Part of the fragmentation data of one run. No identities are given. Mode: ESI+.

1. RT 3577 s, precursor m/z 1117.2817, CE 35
BEGIN PEAKS
617.281 ... 100
677.574 ... 35
1066.873 ... 16
1099.009 ... 27
END PEAKS

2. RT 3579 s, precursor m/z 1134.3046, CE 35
BEGIN PEAKS
388.760 ... 100
497.443 ... 70
566.532 ... 81
583.600 ... 74
775.198 ... 47
827.640 ... 96
917.350 ... 51
972.032 ... 96
1019.171 ... 55
END PEAKS

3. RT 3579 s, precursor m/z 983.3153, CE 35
BEGIN PEAKS
386.102 ... 12
487.270 ... 12
519.132 ... 40
520.180 ... 40
571.437 ... 18
587.351 ... 13
735.643 ... 24
736.371 ... 21
804.668 ... 13
822.208 ... 100
927.718 ... 12
930.616 ... 13
965.728 ... 22
966.451 ... 21
END PEAKS

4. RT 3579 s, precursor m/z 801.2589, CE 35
BEGIN PEAKS
271.162 ... 6
286.093 ... 16
301.160 ... 100
403.242 ... 10
421.064 ... 4
651.034 ... 21
668.649 ... 6
715.300 ... 4
783.084 ... 36
END PEAKS

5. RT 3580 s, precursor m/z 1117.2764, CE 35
BEGIN PEAKS
448.309 ... 23
617.176 ... 100
665.284 ... 14
713.560 ... 12
807.666 ... 12
920.404 ... 15
955.060 ... 26
1057.475 ... 23
1063.091 ... 43
1073.440 ... 15
1097.849 ... 7
END PEAKS

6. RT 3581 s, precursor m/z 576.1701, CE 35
BEGIN PEAKS
231.174 ... 7
359.057 ... 5
394.422 ... 32
395.181 ... 98
443.162 ... 5
444.251 ... 5
490.490 ... 7
532.092 ... 5
534.471 ... 14
540.852 ... 4
557.083 ... 11
558.509 ... 100
561.180 ... 8
END PEAKS

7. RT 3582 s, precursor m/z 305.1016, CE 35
BEGIN PEAKS
202.972 ... 100
END PEAKS

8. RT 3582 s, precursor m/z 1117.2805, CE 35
BEGIN PEAKS
566.404 ... 36
573.200 ... 17
583.491 ... 15
607.198 ... 41
611.059 ... 25
617.365 ... 100
801.112 ... 32
935.451 ... 27
954.529 ... 31
1073.661 ... 49
1098.853 ... 12
END PEAKS

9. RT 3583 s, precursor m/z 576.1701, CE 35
BEGIN PEAKS
175.110 ... 6
255.213 ... 7
355.286 ... 6
394.381 ... 50
395.073 ... 100
443.831 ... 9
482.975 ... 6
490.174 ... 11
531.383 ... 5
534.279 ... 11
556.662 ... 6
557.361 ... 22
558.212 ... 47
558.901 ... 76
END PEAKS

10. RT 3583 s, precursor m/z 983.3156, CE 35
BEGIN PEAKS
368.353 ... 16
402.985 ... 16
519.206 ... 92
520.055 ... 66
571.507 ... 19
615.778 ... 28
715.286 ... 22
735.043 ... 24
736.089 ... 75
819.842 ... 16
822.360 ... 100
826.206 ... 22
948.153 ... 15
966.154 ... 36
END PEAKS

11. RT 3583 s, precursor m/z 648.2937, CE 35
BEGIN PEAKS
317.198 ... 6
373.181 ... 7
444.162 ... 6
501.283 ... 11
519.184 ... 100
573.308 ... 24
630.252 ... 10
END PEAKS

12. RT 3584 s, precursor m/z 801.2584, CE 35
BEGIN PEAKS
286.074 ... 16
301.096 ... 100
403.294 ... 12
650.963 ... 16
669.289 ... 17
783.065 ... 52
END PEAKS

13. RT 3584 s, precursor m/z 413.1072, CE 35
BEGIN PEAKS
209.211 ... 5
252.891 ... 11
271.316 ... 5
297.046 ... 6
324.815 ... 6
339.348 ... 13
344.809 ... 7
353.151 ... 7
368.676 ... 10
369.321 ... 16
370.832 ... 9
377.332 ... 5
380.895 ... 6
395.062 ... 100
END PEAKS

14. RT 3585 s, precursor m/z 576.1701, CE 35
BEGIN PEAKS
230.997 ... 8
265.251 ... 6
359.209 ... 6
394.887 ... 100
517.206 ... 8
557.201 ... 6
558.317 ... 59
559.046 ... 34
END PEAKS

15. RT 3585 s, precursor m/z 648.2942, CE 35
BEGIN PEAKS
317.214 ... 6
373.131 ... 5
444.100 ... 6
501.324 ... 10
519.241 ... 100
573.357 ... 22
630.280 ... 12
END PEAKS

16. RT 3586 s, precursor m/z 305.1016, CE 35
BEGIN PEAKS
202.971 ... 100
END PEAKS

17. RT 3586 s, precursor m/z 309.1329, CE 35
BEGIN PEAKS
199.100 ... 8
203.050 ... 32
213.020 ... 100
217.122 ... 7
227.109 ... 5
229.042 ... 6
245.059 ... 7
263.064 ... 4
273.104 ... 5
291.241 ... 4
END PEAKS

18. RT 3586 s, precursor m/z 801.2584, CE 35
BEGIN PEAKS
258.186 ... 6
270.938 ... 12
272.048 ... 5
286.086 ... 12
301.150 ... 100
403.268 ... 5
421.417 ... 9
591.220 ... 4
595.123 ... 6
651.032 ... 9
668.874 ... 8
679.593 ... 5
756.979 ... 6
783.115 ... 63
END PEAKS

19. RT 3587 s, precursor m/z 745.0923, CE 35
BEGIN PEAKS
673.954 ... 4
703.936 ... 100
720.787 ... 4
721.531 ... 10
END PEAKS

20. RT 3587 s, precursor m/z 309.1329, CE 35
BEGIN PEAKS
199.042 ... 5
203.052 ... 33
213.076 ... 100
217.057 ... 7
226.961 ... 5
229.149 ... 6
245.071 ... 6
263.070 ... 8
273.141 ... 5
291.173 ... 7
END PEAKS

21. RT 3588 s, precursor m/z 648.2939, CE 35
BEGIN PEAKS
275.224 ... 5
317.157 ... 6
373.184 ... 5
444.059 ... 6
501.224 ... 9
519.186 ... 100
573.259 ... 23
630.353 ... 10
END PEAKS

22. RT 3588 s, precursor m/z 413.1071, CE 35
BEGIN PEAKS
195.194 ... 8
215.203 ... 11
223.116 ... 11
271.137 ... 9
283.242 ... 10
294.064 ... 10
338.970 ... 14
340.157 ... 9
351.238 ... 22
352.978 ... 9
385.422 ... 10
394.402 ... 82
395.137 ... 100
404.230 ... 13
END PEAKS

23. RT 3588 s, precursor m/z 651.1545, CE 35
BEGIN PEAKS
271.085 ... 88
272.122 ... 68
273.121 ... 47
405.350 ... 11
435.006 ... 14
484.038 ... 9
490.108 ... 6
519.136 ... 23
520.129 ... 28
521.243 ... 100
566.928 ... 16
608.940 ... 7
617.083 ... 14
635.096 ... 8
END PEAKS

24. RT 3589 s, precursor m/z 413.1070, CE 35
BEGIN PEAKS
280.251 ... 10
281.150 ... 12
282.766 ... 24
297.297 ... 17
301.137 ... 15
338.990 ... 22
352.733 ... 20
366.983 ... 11
371.460 ... 11
377.099 ... 14
380.992 ... 22
394.438 ... 74
395.353 ... 100
398.219 ... 16
END PEAKS

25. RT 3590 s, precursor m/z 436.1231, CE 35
BEGIN PEAKS
125.896 ... 11
146.956 ... 11
168.050 ... 9
169.007 ... 4
186.086 ... 10
228.101 ... 13
272.055 ... 100
290.127 ... 16
350.194 ... 6
359.103 ... 5
418.164 ... 5
END PEAKS

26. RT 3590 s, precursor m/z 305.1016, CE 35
BEGIN PEAKS
202.990 ... 100
END PEAKS

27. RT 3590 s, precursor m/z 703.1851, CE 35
BEGIN PEAKS
270.925 ... 17
354.947 ... 11
400.139 ... 10
465.555 ... 9
472.871 ... 12
491.003 ... 100
497.569 ... 9
555.850 ... 17
591.198 ... 10
613.066 ... 11
637.127 ... 19
661.249 ... 10
684.542 ... 44
685.388 ... 23
END PEAKS

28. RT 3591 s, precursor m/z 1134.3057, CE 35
BEGIN PEAKS
577.394 ... 48
634.081 ... 95
695.497 ... 100
841.100 ... 36
END PEAKS

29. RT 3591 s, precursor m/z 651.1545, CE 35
BEGIN PEAKS
271.087 ... 100
272.102 ... 80
433.087 ... 5
434.204 ... 6
476.171 ... 4
519.092 ... 32
520.108 ... 85
566.075 ... 8
END PEAKS

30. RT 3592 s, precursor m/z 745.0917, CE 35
BEGIN PEAKS
673.940 ... 5
703.952 ... 100
721.080 ... 6
721.683 ... 12
END PEAKS

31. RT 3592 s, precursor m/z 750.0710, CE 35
BEGIN PEAKS
673.899 ... 6
704.026 ... 100
721.522 ... 10
END PEAKS

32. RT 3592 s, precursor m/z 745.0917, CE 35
BEGIN PEAKS
271.172 ... 11
433.092 ... 5
674.969 ... 8
704.208 ... 23
704.915 ... 100
722.660 ... 15
END PEAKS

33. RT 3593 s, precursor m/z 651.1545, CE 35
BEGIN PEAKS
271.105 ... 100
272.056 ... 60
273.180 ... 52
469.401 ... 5
477.173 ... 6
483.856 ... 4
491.174 ... 6
519.122 ... 18
520.434 ... 35
521.211 ... 58
566.220 ... 4
567.043 ... 17
617.009 ... 9
635.323 ... 18
END PEAKS

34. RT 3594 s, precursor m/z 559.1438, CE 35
BEGIN PEAKS
231.142 ... 18
273.160 ... 14
293.334 ... 13
311.198 ... 17
315.121 ... 14
329.006 ... 21
383.380 ... 16
395.015 ... 100
471.439 ... 17
476.907 ... 22
499.095 ... 16
539.714 ... 20
540.813 ... 38
541.479 ... 60
END PEAKS

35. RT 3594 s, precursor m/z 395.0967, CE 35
BEGIN PEAKS
119.037 ... 4
127.003 ... 7
147.055 ... 100
213.000 ... 5
231.076 ... 29
273.023 ... 7
291.155 ... 6
377.259 ... 11
END PEAKS

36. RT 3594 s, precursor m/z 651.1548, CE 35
BEGIN PEAKS
271.060 ... 100
433.168 ... 5
519.096 ... 56
565.093 ... 6
END PEAKS

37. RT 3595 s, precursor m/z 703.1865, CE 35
BEGIN PEAKS
346.376 ... 15
363.277 ... 21
455.321 ... 15
491.074 ... 100
569.343 ... 16
613.026 ... 15
617.160 ... 14
631.300 ... 14
659.202 ... 14
666.331 ... 17
671.489 ... 14
684.251 ... 30
685.240 ... 60
694.734 ... 20
END PEAKS

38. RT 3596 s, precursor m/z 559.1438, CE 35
BEGIN PEAKS
230.870 ... 28
255.132 ... 16
265.284 ... 22
311.203 ... 56
341.382 ... 20
367.282 ... 27
395.008 ... 46
397.316 ... 18
429.191 ... 37
446.069 ... 16
485.558 ... 16
508.190 ... 19
540.890 ... 100
546.145 ... 21
END PEAKS

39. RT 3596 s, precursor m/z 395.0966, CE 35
BEGIN PEAKS
127.004 ... 6
146.941 ... 100
213.012 ... 5
231.080 ... 27
273.114 ... 7
291.083 ... 7
377.265 ... 13
END PEAKS

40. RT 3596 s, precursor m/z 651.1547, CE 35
BEGIN PEAKS
271.061 ... 100
433.138 ... 5
519.096 ... 59
565.158 ... 5
END PEAKS

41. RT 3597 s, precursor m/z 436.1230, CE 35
BEGIN PEAKS
125.961 ... 10
147.044 ... 11
168.068 ... 9
169.069 ... 4
185.996 ... 10
228.129 ... 12
254.004 ... 5
272.113 ... 100
290.090 ... 22
350.144 ... 5
359.098 ... 4
418.146 ... 5
END PEAKS

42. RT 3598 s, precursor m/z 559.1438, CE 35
BEGIN PEAKS
213.108 ... 16
285.693 ... 13
293.017 ... 13
311.128 ... 31
313.330 ... 25
357.167 ... 16
359.327 ... 14
395.036 ... 72
422.104 ... 27
470.176 ... 18
497.587 ... 13
527.429 ... 22
540.240 ... 26
541.168 ... 100
END PEAKS

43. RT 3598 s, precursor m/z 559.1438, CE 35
BEGIN PEAKS
175.185 ... 15
295.365 ... 20
298.052 ... 14
329.009 ... 14
366.833 ... 14
397.744 ... 15
399.055 ... 18
471.213 ... 20
479.064 ... 43
480.651 ... 21
492.358 ... 22
524.061 ... 13
541.270 ... 100
542.302 ... 52
END PEAKS

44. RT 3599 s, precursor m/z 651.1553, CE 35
BEGIN PEAKS
270.991 ... 100
433.121 ... 5
519.165 ... 65
565.080 ... 7
END PEAKS

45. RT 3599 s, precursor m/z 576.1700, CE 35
BEGIN PEAKS
278.994 ... 8
307.177 ... 10
309.198 ... 14
367.157 ... 8
394.901 ... 25
396.336 ... 16
431.410 ... 8
470.798 ... 9
532.321 ... 8
540.429 ... 10
541.363 ... 8
558.256 ... 33
559.278 ... 100
560.207 ... 8
END PEAKS

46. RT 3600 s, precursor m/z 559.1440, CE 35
BEGIN PEAKS
311.247 ... 54
396.119 ... 30
408.330 ... 32
416.334 ... 30
427.041 ... 100
448.528 ... 41
469.334 ... 27
516.240 ... 39
524.120 ... 28
527.867 ... 32
541.451 ... 90
542.565 ... 36
543.314 ... 29
551.189 ... 39
END PEAKS

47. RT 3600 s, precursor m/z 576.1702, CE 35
BEGIN PEAKS
297.222 ... 10
311.247 ... 11
395.188 ... 18
396.094 ... 26
443.146 ... 18
452.841 ... 11
473.172 ... 25
516.624 ... 13
517.513 ... 11
535.829 ... 11
541.205 ... 14
558.242 ... 37
559.133 ... 100
559.976 ... 12
END PEAKS

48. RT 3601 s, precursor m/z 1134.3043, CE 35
BEGIN PEAKS
432.918 ... 36
484.146 ... 100
555.061 ... 42
604.429 ... 49
710.719 ... 30
952.858 ... 69
1061.465 ... 59
1090.263 ... 61
END PEAKS

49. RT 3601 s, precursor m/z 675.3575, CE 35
BEGIN PEAKS
271.091 ... 60
283.041 ... 7
433.017 ... 21
490.205 ... 77
507.873 ... 17
541.300 ... 10
613.400 ... 7
615.464 ... 7
622.381 ... 6
631.420 ... 8
643.215 ... 33
644.140 ... 8
657.084 ... 100
657.689 ... 15
END PEAKS

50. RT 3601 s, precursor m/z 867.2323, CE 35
BEGIN PEAKS
335.253 ... 100
364.945 ... 30
453.070 ... 56
501.191 ... 30
528.126 ... 40
619.263 ... 26
631.522 ... 29
661.237 ... 41
674.629 ... 30
685.510 ... 43
734.902 ... 26
835.052 ... 65
848.265 ... 29
849.280 ... 45
END PEAKS

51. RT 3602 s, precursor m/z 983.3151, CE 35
BEGIN PEAKS
367.079 ... 5
385.144 ... 6
403.201 ... 4
433.087 ... 5
519.059 ... 100
651.386 ... 6
735.170 ... 15
837.133 ... 4
965.103 ... 11
END PEAKS

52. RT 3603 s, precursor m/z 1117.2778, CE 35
BEGIN PEAKS
553.200 ... 22
585.213 ... 37
617.099 ... 100
661.966 ... 22
692.414 ... 44
704.773 ... 28
745.978 ... 26
791.082 ... 29
833.105 ... 41
913.390 ... 24
933.140 ... 24
953.575 ... 43
997.657 ... 36
1098.112 ... 32
END PEAKS

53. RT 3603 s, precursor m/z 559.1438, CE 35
BEGIN PEAKS
339.266 ... 28
353.437 ... 45
396.250 ... 31
398.177 ... 43
467.408 ... 28
468.253 ... 27
470.001 ... 34
479.172 ... 51
493.843 ... 30
514.296 ... 51
519.110 ... 34
541.292 ... 100
542.215 ... 79
549.059 ... 28
END PEAKS

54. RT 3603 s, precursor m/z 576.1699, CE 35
BEGIN PEAKS
190.946 ... 17
221.086 ... 16
265.091 ... 18
341.768 ... 14
343.192 ... 11
371.008 ... 13
393.470 ... 13
396.084 ... 42
455.362 ... 13
490.240 ... 11
503.236 ... 11
504.998 ... 12
558.545 ... 52
559.364 ... 100
END PEAKS

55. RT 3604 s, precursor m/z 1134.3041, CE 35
BEGIN PEAKS
604.189 ... 50
689.252 ... 100
701.943 ... 25
741.268 ... 36
776.609 ... 21
782.214 ... 69
999.234 ... 50
1000.654 ... 34
1087.896 ... 36
1089.114 ... 83
END PEAKS

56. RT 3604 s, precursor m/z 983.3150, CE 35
BEGIN PEAKS
385.203 ... 5
403.323 ... 5
433.071 ... 7
519.033 ... 100
735.303 ... 18
965.138 ... 8
END PEAKS

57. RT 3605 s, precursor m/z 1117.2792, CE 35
BEGIN PEAKS
390.164 ... 47
556.344 ... 18
616.929 ... 100
617.545 ... 23
704.769 ... 46
717.063 ... 18
789.734 ... 56
897.792 ... 43
955.294 ... 92
969.082 ... 26
1018.717 ... 80
1025.277 ... 41
1041.545 ... 29
1064.501 ... 46
END PEAKS

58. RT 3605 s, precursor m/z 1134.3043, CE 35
BEGIN PEAKS
445.356 ... 22
916.853 ... 25
1021.666 ... 95
1098.711 ... 76
1115.194 ... 100
1115.979 ... 78
END PEAKS

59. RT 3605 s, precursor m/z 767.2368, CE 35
BEGIN PEAKS
270.925 ... 19
411.307 ... 11
519.258 ... 39
531.265 ... 15
549.076 ... 18
551.115 ... 19
557.051 ... 12
611.158 ... 14
633.507 ... 13
695.097 ... 22
730.485 ... 23
731.265 ... 29
748.545 ... 41
749.293 ... 100
END PEAKS

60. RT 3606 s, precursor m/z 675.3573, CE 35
BEGIN PEAKS
271.008 ... 71
355.183 ... 10
403.272 ... 16
433.103 ... 26
490.159 ... 56
508.169 ... 44
594.402 ... 8
625.286 ... 9
629.380 ... 9
631.189 ... 31
639.510 ... 13
643.301 ... 31
657.142 ... 100
667.388 ... 8
END PEAKS

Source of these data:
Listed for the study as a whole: Petroselinum crispum, blank sample
MS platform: LTQ-FT (Thermo Fisher Scientific)
Run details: organism: Petroselinum crispum; cultivar: Paramount; tissue: shoot
Dataset: LC-MS analysis of parsley
